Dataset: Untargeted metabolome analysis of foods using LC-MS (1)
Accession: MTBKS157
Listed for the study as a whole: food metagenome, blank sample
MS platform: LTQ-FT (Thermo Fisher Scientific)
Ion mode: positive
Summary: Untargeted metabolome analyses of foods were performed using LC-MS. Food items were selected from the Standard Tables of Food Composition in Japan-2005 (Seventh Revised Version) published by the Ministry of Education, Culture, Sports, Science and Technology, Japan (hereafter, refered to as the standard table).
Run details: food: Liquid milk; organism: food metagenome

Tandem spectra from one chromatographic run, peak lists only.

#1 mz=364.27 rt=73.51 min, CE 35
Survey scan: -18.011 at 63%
1) 107.045;6%
2) 109.085;12%
3) 112.985;19%
4) 147.079;32%
5) 149.117;22%
6) 153.085;8%
7) 156.825;15%
8) 165.099;8%
9) 179.167;10%
10) 202.985;40%
11) 212.067;48%
12) 244.896;33%
13) 267.029;33%
14) 277.313;8%
15) 305.116;83%
16) 321.127;37%
17) 323.387;21%
18) 328.717;15%
19) 346.209;100%
20) 347.139;42%

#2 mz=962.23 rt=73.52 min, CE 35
1) 955.143;100%

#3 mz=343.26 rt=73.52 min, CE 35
1) 123.149;1%
2) 294.209;1%
3) 307.187;7%
4) 325.304;100%
5) 335.289;2%

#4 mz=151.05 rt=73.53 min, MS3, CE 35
1) 106.809;100%

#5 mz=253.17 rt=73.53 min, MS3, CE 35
1) 103.002;100%
2) 150.800;92%

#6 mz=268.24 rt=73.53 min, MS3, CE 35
1) 212.081;100%
2) 252.255;4%

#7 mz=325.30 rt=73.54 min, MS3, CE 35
1) 95.029;5%
2) 109.144;6%
3) 120.937;9%
4) 137.043;9%
5) 148.934;11%
6) 151.074;7%
7) 154.999;8%
8) 169.003;7%
9) 177.024;5%
10) 183.157;7%
11) 185.095;10%
12) 195.030;5%
13) 197.312;7%
14) 211.252;15%
15) 215.041;6%
16) 225.034;15%
17) 246.737;8%
18) 247.354;59%
19) 279.186;6%
20) 283.291;12%
21) 305.300;6%
22) 307.299;100%

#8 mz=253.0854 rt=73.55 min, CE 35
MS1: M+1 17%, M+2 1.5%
1) 123.092;2%
2) 129.034;13%
3) 151.053;100%
4) 151.949;4%
5) 164.871;1%
6) 166.876;2%
7) 168.919;2%
8) 185.017;3%
9) 197.031;9%
10) 225.123;9%
11) 234.938;2%
12) 238.121;12%
13) 239.088;8%
14) 251.072;3%

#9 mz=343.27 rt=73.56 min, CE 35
1) 183.097;1%
2) 247.092;2%
3) 249.141;1%
4) 261.211;2%
5) 269.097;1%
6) 280.297;1%
7) 284.241;2%
8) 307.296;9%
9) 325.282;100%

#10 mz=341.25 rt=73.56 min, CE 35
1) 109.109;1%
2) 121.104;1%
3) 174.957;1%
4) 211.017;2%
5) 217.054;2%
6) 243.253;2%
7) 245.224;2%
8) 247.150;3%
9) 259.201;1%
10) 299.160;2%
11) 305.156;4%
12) 323.292;100%

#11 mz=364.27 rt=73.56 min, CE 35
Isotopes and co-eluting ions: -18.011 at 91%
1) 122.978;20%
2) 125.115;8%
3) 151.086;8%
4) 152.972;16%
5) 154.836;10%
6) 170.972;8%
7) 183.124;8%
8) 189.102;8%
9) 191.002;10%
10) 197.069;8%
11) 202.965;14%
12) 246.260;12%
13) 273.754;12%
14) 287.003;12%
15) 305.211;100%
16) 314.885;34%
17) 329.093;22%
18) 336.210;10%
19) 346.243;88%
20) 347.240;62%
21) 354.882;9%
22) 355.833;9%

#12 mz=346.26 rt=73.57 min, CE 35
1) 112.917;7%
2) 137.088;11%
3) 146.946;4%
4) 153.045;7%
5) 189.226;9%
6) 195.002;9%
7) 204.945;3%
8) 206.971;9%
9) 209.153;8%
10) 213.264;6%
11) 231.180;12%
12) 257.177;30%
13) 272.099;7%
14) 275.282;62%
15) 276.276;7%
16) 279.185;29%
17) 300.070;3%
18) 300.954;5%
19) 303.362;5%
20) 311.310;27%
21) 328.195;100%
22) 329.080;21%

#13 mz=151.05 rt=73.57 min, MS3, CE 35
1) 94.915;82%
2) 107.016;100%

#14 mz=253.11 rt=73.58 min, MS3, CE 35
1) 151.079;42%
2) 197.062;100%

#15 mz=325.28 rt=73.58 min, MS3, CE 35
1) 94.924;12%
2) 98.862;6%
3) 113.957;4%
4) 130.982;7%
5) 135.178;10%
6) 141.052;4%
7) 143.042;10%
8) 145.281;5%
9) 169.086;13%
10) 183.042;33%
11) 185.067;14%
12) 191.344;9%
13) 209.269;4%
14) 225.174;16%
15) 237.068;9%
16) 239.363;8%
17) 243.187;12%
18) 247.336;34%
19) 251.052;4%
20) 289.112;11%
21) 297.352;6%
22) 307.333;100%

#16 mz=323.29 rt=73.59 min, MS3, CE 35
1) 116.884;33%
2) 134.890;38%
3) 149.087;36%
4) 163.062;39%
5) 169.130;40%
6) 181.060;50%
7) 183.135;58%
8) 196.933;100%
9) 213.196;96%
10) 227.198;68%
11) 241.106;91%
12) 259.287;64%
13) 279.305;32%
14) 303.363;54%

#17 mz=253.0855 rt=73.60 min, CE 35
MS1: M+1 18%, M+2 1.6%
1) 109.128;2%
2) 128.883;7%
3) 151.078;100%
4) 152.059;26%
5) 153.020;4%
6) 155.151;4%
7) 168.072;3%
8) 170.166;3%
9) 179.195;4%
10) 186.217;2%
11) 190.055;4%
12) 197.205;11%
13) 198.139;2%
14) 226.134;10%
15) 236.188;4%
16) 238.118;3%
17) 239.129;21%

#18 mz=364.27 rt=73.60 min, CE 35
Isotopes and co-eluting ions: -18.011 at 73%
1) 105.116;10%
2) 124.952;25%
3) 138.885;10%
4) 141.092;12%
5) 149.162;11%
6) 152.870;9%
7) 161.195;11%
8) 203.103;16%
9) 231.232;15%
10) 269.247;8%
11) 271.063;11%
12) 275.219;31%
13) 277.239;13%
14) 295.071;14%
15) 305.104;79%
16) 311.210;8%
17) 317.271;30%
18) 320.652;14%
19) 323.089;8%
20) 337.096;8%
21) 346.169;100%
22) 347.219;53%

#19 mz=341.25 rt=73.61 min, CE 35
1) 109.053;2%
2) 122.987;2%
3) 149.071;2%
4) 151.160;1%
5) 159.030;1%
6) 201.113;1%
7) 213.203;2%
8) 222.983;1%
9) 247.313;4%
10) 252.991;1%
11) 281.216;2%
12) 295.349;2%
13) 304.822;3%
14) 323.322;100%
15) 325.383;2%

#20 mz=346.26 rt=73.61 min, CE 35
1) 133.088;6%
2) 136.984;10%
3) 144.905;5%
4) 167.211;9%
5) 186.845;8%
6) 197.195;17%
7) 204.960;9%
8) 206.848;8%
9) 217.131;10%
10) 223.035;32%
11) 237.162;10%
12) 253.157;39%
13) 257.093;9%
14) 273.039;5%
15) 275.227;59%
16) 293.208;55%
17) 297.250;29%
18) 303.310;12%
19) 304.871;7%
20) 315.256;11%
21) 328.195;100%
22) 329.323;43%

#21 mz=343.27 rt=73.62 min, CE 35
1) 242.125;2%
2) 272.201;1%
3) 285.169;1%
4) 294.140;1%
5) 307.276;4%
6) 325.274;100%
7) 326.065;2%

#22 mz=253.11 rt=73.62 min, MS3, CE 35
1) 122.728;5%
2) 151.078;100%
3) 151.866;2%
4) 165.775;5%
5) 167.226;28%
6) 171.066;7%
7) 174.932;4%
8) 179.051;3%
9) 182.963;18%
10) 225.199;12%
11) 238.253;21%
12) 238.913;10%

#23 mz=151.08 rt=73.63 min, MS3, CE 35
1) 95.057;100%
2) 123.031;46%

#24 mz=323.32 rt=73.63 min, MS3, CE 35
1) 98.901;22%
2) 125.216;18%
3) 129.144;25%
4) 131.057;29%
5) 147.169;14%
6) 148.842;23%
7) 168.932;55%
8) 183.196;46%
9) 186.821;19%
10) 189.228;19%
11) 193.932;28%
12) 197.408;18%
13) 208.983;16%
14) 213.207;24%
15) 239.588;16%
16) 247.321;67%
17) 263.419;19%
18) 277.348;16%
19) 279.180;17%
20) 280.736;15%
21) 287.182;20%
22) 305.238;100%

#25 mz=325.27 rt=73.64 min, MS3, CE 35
1) 111.048;5%
2) 122.691;17%
3) 137.220;7%
4) 141.107;11%
5) 150.812;8%
6) 156.978;7%
7) 158.992;10%
8) 185.061;7%
9) 201.189;10%
10) 202.750;3%
11) 207.122;5%
12) 218.251;4%
13) 223.170;9%
14) 225.084;14%
15) 229.029;6%
16) 245.418;8%
17) 247.101;42%
18) 269.380;3%
19) 283.423;13%
20) 297.309;4%
21) 304.777;4%
22) 307.367;100%

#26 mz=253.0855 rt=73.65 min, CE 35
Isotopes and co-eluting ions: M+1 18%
1) 102.859;2%
2) 129.137;4%
3) 150.974;100%
4) 151.979;30%
5) 152.844;2%
6) 167.878;7%
7) 169.163;2%
8) 185.931;2%
9) 197.167;6%
10) 198.100;6%
11) 217.103;2%
12) 224.770;6%
13) 226.183;7%
14) 235.987;7%
15) 238.249;2%
16) 239.256;12%

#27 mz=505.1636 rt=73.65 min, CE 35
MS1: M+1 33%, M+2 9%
1) 244.137;5%
2) 253.234;100%
3) 274.941;6%
4) 304.138;5%
5) 338.320;3%
6) 356.201;8%
7) 373.346;20%
8) 399.151;5%
9) 405.403;4%
10) 431.307;7%
11) 434.275;9%
12) 444.267;9%
13) 445.208;20%
14) 446.475;4%
15) 456.329;9%
16) 457.173;5%
17) 462.449;13%
18) 469.144;3%
19) 473.688;10%
20) 486.267;5%
21) 487.149;20%
22) 487.890;14%

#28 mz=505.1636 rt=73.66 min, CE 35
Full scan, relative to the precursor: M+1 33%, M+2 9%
1) 253.186;100%
2) 254.262;59%
3) 255.095;7%
4) 385.012;20%
5) 392.960;13%
6) 430.304;21%
7) 445.299;16%
8) 451.097;9%
9) 457.441;18%
10) 465.221;8%
11) 478.954;25%
12) 487.204;33%
13) 488.371;12%
14) 492.530;28%

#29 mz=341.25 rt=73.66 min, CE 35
1) 123.052;1%
2) 135.097;3%
3) 148.913;2%
4) 187.048;1%
5) 211.166;3%
6) 217.005;1%
7) 227.258;2%
8) 231.057;4%
9) 245.188;2%
10) 247.286;2%
11) 297.218;1%
12) 300.179;1%
13) 305.351;7%
14) 323.262;100%

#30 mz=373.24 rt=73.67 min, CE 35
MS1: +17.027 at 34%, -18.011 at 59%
1) 167.171;5%
2) 171.858;7%
3) 193.227;6%
4) 200.977;7%
5) 229.021;6%
6) 235.100;8%
7) 238.798;5%
8) 241.924;5%
9) 265.239;6%
10) 279.140;7%
11) 281.006;8%
12) 283.161;8%
13) 284.015;4%
14) 307.730;9%
15) 315.222;5%
16) 324.287;5%
17) 330.042;5%
18) 335.315;5%
19) 337.200;22%
20) 342.331;6%
21) 355.151;100%
22) 356.009;14%

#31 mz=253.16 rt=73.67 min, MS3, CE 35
1) 141.137;19%
2) 151.086;100%
3) 152.294;7%
4) 170.942;35%
5) 179.396;5%
6) 182.109;4%
7) 183.136;7%
8) 197.036;18%
9) 225.216;25%
10) 238.380;13%
11) 239.266;6%

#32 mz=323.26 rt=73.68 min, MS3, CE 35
1) 98.977;21%
2) 121.118;6%
3) 131.149;17%
4) 134.950;11%
5) 142.897;4%
6) 157.071;18%
7) 167.011;34%
8) 169.035;54%
9) 171.205;11%
10) 178.921;10%
11) 183.275;22%
12) 184.990;5%
13) 197.004;6%
14) 211.041;7%
15) 213.335;10%
16) 247.106;22%
17) 255.150;11%
18) 263.320;36%
19) 267.343;13%
20) 287.387;48%
21) 295.140;12%
22) 305.311;100%

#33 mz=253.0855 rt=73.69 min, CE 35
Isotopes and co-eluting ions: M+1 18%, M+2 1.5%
1) 128.958;5%
2) 140.990;7%
3) 151.015;100%
4) 151.978;13%
5) 168.972;6%
6) 182.065;4%
7) 185.219;7%
8) 225.027;15%
9) 226.172;8%
10) 236.175;4%
11) 238.158;25%
12) 239.183;18%
13) 250.906;6%

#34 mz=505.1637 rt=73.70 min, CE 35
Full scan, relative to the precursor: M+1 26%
1) 211.157;5%
2) 222.149;4%
3) 253.195;100%
4) 289.037;5%
5) 298.935;3%
6) 301.799;7%
7) 303.262;11%
8) 310.150;12%
9) 325.094;16%
10) 355.435;12%
11) 359.362;9%
12) 371.276;11%
13) 410.987;2%
14) 414.122;15%
15) 451.360;7%
16) 452.303;6%
17) 457.921;12%
18) 460.228;2%
19) 468.354;5%
20) 486.030;18%
21) 487.217;24%
22) 488.674;6%

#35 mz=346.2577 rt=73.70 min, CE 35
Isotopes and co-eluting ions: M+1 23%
1) 118.848;11%
2) 133.093;20%
3) 154.858;23%
4) 182.210;9%
5) 217.130;9%
6) 219.266;9%
7) 227.132;32%
8) 241.070;38%
9) 243.121;28%
10) 252.990;20%
11) 255.040;20%
12) 261.066;33%
13) 262.133;12%
14) 263.214;12%
15) 275.289;59%
16) 297.235;16%
17) 303.180;10%
18) 310.332;38%
19) 311.212;64%
20) 315.061;18%
21) 328.204;100%
22) 329.220;74%

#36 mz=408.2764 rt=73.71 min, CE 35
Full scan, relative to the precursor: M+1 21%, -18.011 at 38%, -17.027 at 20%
1) 151.034;6%
2) 161.086;6%
3) 180.885;5%
4) 189.237;5%
5) 197.174;6%
6) 217.119;9%
7) 243.193;5%
8) 255.259;12%
9) 287.090;8%
10) 288.945;13%
11) 297.218;18%
12) 303.166;5%
13) 313.234;12%
14) 320.255;4%
15) 337.347;4%
16) 355.383;11%
17) 366.926;10%
18) 371.110;5%
19) 373.004;12%
20) 377.235;6%
21) 390.234;100%
22) 391.138;23%

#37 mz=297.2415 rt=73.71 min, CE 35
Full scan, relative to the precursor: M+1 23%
1) 112.969;2%
2) 163.114;2%
3) 181.124;5%
4) 183.045;2%
5) 185.190;2%
6) 189.060;7%
7) 208.978;2%
8) 210.946;6%
9) 235.026;3%
10) 235.885;7%
11) 239.000;7%
12) 249.938;1%
13) 251.117;2%
14) 252.016;4%
15) 255.239;3%
16) 279.254;100%

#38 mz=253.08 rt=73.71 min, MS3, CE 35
1) 108.965;6%
2) 129.127;23%
3) 151.068;100%
4) 225.233;5%
5) 238.187;35%

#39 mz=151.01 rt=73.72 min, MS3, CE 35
1) 94.758;26%
2) 123.132;100%

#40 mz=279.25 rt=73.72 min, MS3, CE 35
1) 80.967;77%
2) 119.155;31%
3) 127.081;15%
4) 132.992;91%
5) 143.170;26%
6) 147.287;15%
7) 173.024;12%
8) 189.053;23%
9) 197.022;34%
10) 200.991;22%
11) 205.375;36%
12) 217.419;11%
13) 221.305;56%
14) 237.098;20%
15) 243.287;34%
16) 261.189;100%

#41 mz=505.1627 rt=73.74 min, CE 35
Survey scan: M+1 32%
1) 253.310;100%
2) 297.205;3%
3) 322.258;14%
4) 383.915;15%
5) 385.066;7%
6) 415.198;10%
7) 428.094;5%
8) 444.457;19%
9) 459.184;11%
10) 468.122;2%
11) 473.106;4%
12) 478.124;14%
13) 487.291;38%
14) 495.476;3%
15) 501.015;8%

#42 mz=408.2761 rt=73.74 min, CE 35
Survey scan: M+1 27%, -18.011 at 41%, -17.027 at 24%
1) 120.984;12%
2) 154.931;22%
3) 156.911;16%
4) 189.205;22%
5) 215.249;14%
6) 220.010;24%
7) 227.765;11%
8) 237.242;8%
9) 255.247;13%
10) 295.291;11%
11) 337.284;23%
12) 343.179;13%
13) 348.393;33%
14) 354.928;11%
15) 362.446;17%
16) 366.904;22%
17) 373.325;11%
18) 385.060;49%
19) 390.116;81%
20) 391.119;100%

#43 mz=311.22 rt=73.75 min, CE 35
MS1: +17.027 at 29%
1) 111.000;3%
2) 129.032;1%
3) 155.091;1%
4) 168.974;1%
5) 185.018;2%
6) 187.003;2%
7) 192.970;2%
8) 196.957;5%
9) 199.135;1%
10) 212.969;5%
11) 221.168;2%
12) 225.212;2%
13) 227.082;2%
14) 232.983;6%
15) 239.258;2%
16) 240.975;1%
17) 251.102;4%
18) 255.029;2%
19) 265.245;3%
20) 275.187;7%
21) 283.699;1%
22) 293.256;100%

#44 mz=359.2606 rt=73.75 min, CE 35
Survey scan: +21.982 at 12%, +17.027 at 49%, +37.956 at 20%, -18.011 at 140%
1) 121.135;4%
2) 136.947;4%
3) 150.964;2%
4) 173.098;2%
5) 179.124;1%
6) 229.077;1%
7) 251.138;33%
8) 264.150;2%
9) 265.194;5%
10) 265.872;4%
11) 310.147;2%
12) 315.340;3%
13) 323.039;3%
14) 324.160;3%
15) 324.929;1%
16) 341.356;100%
17) 342.230;2%
18) 350.373;1%

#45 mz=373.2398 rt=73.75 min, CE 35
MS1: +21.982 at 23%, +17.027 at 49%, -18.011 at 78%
1) 141.145;1%
2) 170.863;16%
3) 186.956;3%
4) 239.177;2%
5) 244.893;5%
6) 251.260;4%
7) 253.262;3%
8) 259.247;3%
9) 279.321;9%
10) 281.192;9%
11) 286.785;4%
12) 288.252;2%
13) 308.332;10%
14) 309.275;8%
15) 311.309;2%
16) 337.284;25%
17) 341.875;5%
18) 355.201;100%
19) 355.896;1%

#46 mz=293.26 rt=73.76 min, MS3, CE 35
1) 108.922;5%
2) 121.105;6%
3) 125.015;4%
4) 137.236;10%
5) 152.821;6%
6) 162.822;6%
7) 178.998;4%
8) 189.118;6%
9) 191.243;4%
10) 193.239;4%
11) 195.041;4%
12) 205.024;8%
13) 207.241;10%
14) 209.081;6%
15) 211.321;6%
16) 233.263;12%
17) 235.015;4%
18) 247.460;5%
19) 249.283;21%
20) 251.201;13%
21) 257.165;8%
22) 275.251;100%

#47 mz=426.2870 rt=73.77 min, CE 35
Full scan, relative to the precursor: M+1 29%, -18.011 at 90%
1) 142.917;4%
2) 145.097;11%
3) 155.804;3%
4) 205.090;6%
5) 235.141;8%
6) 265.784;6%
7) 273.202;5%
8) 281.207;15%
9) 285.336;27%
10) 345.251;7%
11) 349.247;5%
12) 351.178;9%
13) 355.422;5%
14) 359.364;4%
15) 367.310;5%
16) 372.001;6%
17) 381.709;7%
18) 384.908;19%
19) 402.827;5%
20) 407.714;12%
21) 408.333;100%
22) 409.413;7%

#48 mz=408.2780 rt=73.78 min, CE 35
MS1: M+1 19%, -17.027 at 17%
1) 197.187;9%
2) 215.104;39%
3) 241.278;11%
4) 260.806;13%
5) 264.923;20%
6) 273.166;10%
7) 285.352;7%
8) 287.004;9%
9) 289.293;5%
10) 318.376;13%
11) 320.309;17%
12) 337.016;11%
13) 341.014;10%
14) 355.270;84%
15) 356.206;35%
16) 362.032;33%
17) 373.121;32%
18) 377.003;19%
19) 380.059;47%
20) 385.429;6%
21) 390.386;91%
22) 391.272;100%

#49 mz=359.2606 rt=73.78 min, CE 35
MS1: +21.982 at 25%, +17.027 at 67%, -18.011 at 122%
1) 132.849;1%
2) 217.162;4%
3) 251.240;30%
4) 260.872;1%
5) 282.780;7%
6) 287.165;5%
7) 313.190;8%
8) 323.165;6%
9) 330.072;5%
10) 341.274;100%

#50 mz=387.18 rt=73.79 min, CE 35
1) 145.057;11%
2) 156.929;7%
3) 196.973;7%
4) 208.889;6%
5) 233.079;11%
6) 245.077;16%
7) 251.058;6%
8) 256.011;12%
9) 263.164;23%
10) 264.743;5%
11) 281.084;63%
12) 293.275;7%
13) 297.135;5%
14) 307.266;8%
15) 312.942;6%
16) 326.025;4%
17) 350.378;10%
18) 351.139;17%
19) 352.750;7%
20) 355.127;21%
21) 369.312;100%
22) 378.740;26%

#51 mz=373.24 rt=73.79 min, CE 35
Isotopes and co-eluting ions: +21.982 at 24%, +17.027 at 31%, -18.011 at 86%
1) 169.213;2%
2) 173.079;3%
3) 196.844;2%
4) 205.252;4%
5) 209.256;4%
6) 211.101;5%
7) 223.187;2%
8) 239.106;4%
9) 241.290;3%
10) 265.264;11%
11) 279.298;15%
12) 281.183;7%
13) 291.241;3%
14) 295.123;5%
15) 309.374;6%
16) 313.063;4%
17) 318.954;5%
18) 337.080;6%
19) 355.273;100%
20) 356.299;6%
21) 363.910;4%
22) 364.921;3%

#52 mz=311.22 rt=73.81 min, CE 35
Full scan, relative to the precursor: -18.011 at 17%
1) 108.945;1%
2) 147.042;1%
3) 155.099;1%
4) 176.953;1%
5) 195.054;1%
6) 209.218;2%
7) 213.171;1%
8) 227.125;2%
9) 235.157;2%
10) 237.094;2%
11) 239.164;2%
12) 251.133;2%
13) 253.209;4%
14) 267.005;1%
15) 268.771;2%
16) 269.768;2%
17) 275.317;12%
18) 284.323;2%
19) 293.165;100%
20) 294.683;1%
21) 296.998;1%

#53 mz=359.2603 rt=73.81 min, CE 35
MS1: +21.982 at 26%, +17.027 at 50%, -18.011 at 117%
1) 126.892;3%
2) 233.264;4%
3) 247.308;3%
4) 263.275;5%
5) 265.123;8%
6) 266.172;1%
7) 273.214;7%
8) 275.866;7%
9) 289.181;3%
10) 301.140;4%
11) 302.248;4%
12) 310.327;4%
13) 324.232;7%
14) 331.319;4%
15) 341.330;100%
16) 349.880;3%

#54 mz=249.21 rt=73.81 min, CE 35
1) 104.999;2%
2) 114.889;20%
3) 123.086;2%
4) 173.017;100%
5) 187.159;5%
6) 193.131;1%
7) 208.236;4%
8) 231.045;19%

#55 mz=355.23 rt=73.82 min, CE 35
1) 132.976;1%
2) 159.174;2%
3) 162.835;1%
4) 174.987;4%
5) 177.095;1%
6) 197.089;1%
7) 205.183;2%
8) 229.123;2%
9) 241.199;1%
10) 243.108;4%
11) 247.192;2%
12) 255.234;1%
13) 261.198;6%
14) 265.056;1%
15) 267.215;2%
16) 283.037;2%
17) 290.146;1%
18) 295.020;3%
19) 313.924;18%
20) 319.290;5%
21) 332.008;5%
22) 337.329;100%

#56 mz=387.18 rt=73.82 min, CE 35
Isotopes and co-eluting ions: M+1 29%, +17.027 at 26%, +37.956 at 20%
1) 118.936;11%
2) 144.834;11%
3) 183.158;9%
4) 203.234;7%
5) 233.179;7%
6) 245.160;17%
7) 262.918;45%
8) 265.139;15%
9) 281.084;52%
10) 285.059;10%
11) 296.336;8%
12) 299.251;10%
13) 311.271;7%
14) 313.209;8%
15) 326.346;7%
16) 327.187;8%
17) 337.102;11%
18) 346.131;6%
19) 351.172;36%
20) 369.225;100%
21) 370.246;15%
22) 378.387;6%

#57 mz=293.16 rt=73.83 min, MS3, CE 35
1) 115.190;7%
2) 119.084;4%
3) 123.070;6%
4) 130.885;5%
5) 139.258;5%
6) 141.200;5%
7) 146.857;4%
8) 161.018;6%
9) 165.294;4%
10) 188.857;7%
11) 196.905;7%
12) 199.337;5%
13) 207.165;11%
14) 209.321;7%
15) 235.186;24%
16) 237.337;6%
17) 239.422;6%
18) 247.190;8%
19) 249.446;7%
20) 251.039;12%
21) 257.105;26%
22) 275.191;100%

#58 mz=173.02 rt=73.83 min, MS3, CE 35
1) 96.768;100%
2) 116.909;47%

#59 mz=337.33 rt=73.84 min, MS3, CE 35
1) 118.961;16%
2) 205.627;31%
3) 261.200;17%
4) 295.203;7%
5) 301.358;8%
6) 319.265;100%

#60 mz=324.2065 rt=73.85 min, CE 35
1) 211.947;3%
2) 268.119;100%
3) 269.370;2%
4) 283.324;1%
